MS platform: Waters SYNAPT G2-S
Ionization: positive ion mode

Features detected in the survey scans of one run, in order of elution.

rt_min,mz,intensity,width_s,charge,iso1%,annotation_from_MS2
1.33,567.3264,1.7e4,22,-,-,
1.33,556.4397,1.6e4,14,-,-,
1.33,577.3693,1.4e4,22,-,-,
1.33,621.3953,1.3e4,22,-,-,
1.33,489.3181,9.0e3,26,-,-,
1.33,195.1224,8.5e3,26,-,-,
1.33,239.1484,7.5e3,22,-,-,
1.33,133.0648,5.4e3,17,-,-,
1.33,283.1745,4.0e3,26,-,-,
1.33,177.1119,3.8e3,22,-,-,
1.33,118.0654,3.7e3,21,-,-,
1.33,135.0807,2.9e3,21,-,-,
1.33,131.0858,2.9e3,17,-,-,
1.33,327.2005,2.7e3,29,-,-,
1.33,102.0915,2.6e3,12,-,-,
1.33,537.1637,2.2e3,52,-,-,
1.33,135.1169,2.1e3,22,-,-,
1.33,538.1614,1.6e3,17,-,-,
1.39,593.3637,8.3e4,26,-,-,
1.39,732.5440,4.2e4,21,-,-,
1.39,723.4634,2.2e4,26,-,-,
1.39,704.5121,2.0e4,21,-,-,
1.39,347.1816,1.7e3,25,-,-,
1.47,601.4331,4.3e3,17,-,-,
1.53,133.0764,3.7e5,12,-,-,C8H9N2+
1.53,748.5349,1.5e4,17,-,-,
1.53,769.4679,1.2e4,17,-,-,
1.53,737.4928,2.4e3,45,-,-,
1.59,834.5962,1.1e6,16,-,-,PC 40:6; C48H84NO8P [M+H]+
1.59,833.5858,1.0e6,13,-,-,
1.59,844.5230,4.8e5,21,1,45,
1.59,847.5386,6.0e4,13,-,-,
1.59,837.6129,3.5e4,16,-,-,
1.59,577.5163,2.4e4,16,1,40,
1.59,843.5119,1.4e4,25,-,-,
1.59,576.5048,1.1e4,16,-,-,
1.68,782.5667,3.6e6,14,1,45,
1.68,784.5797,1.5e6,14,1,37,
1.68,780.5508,1.0e6,14,1,45,
1.68,820.5233,9.2e4,26,1,42,
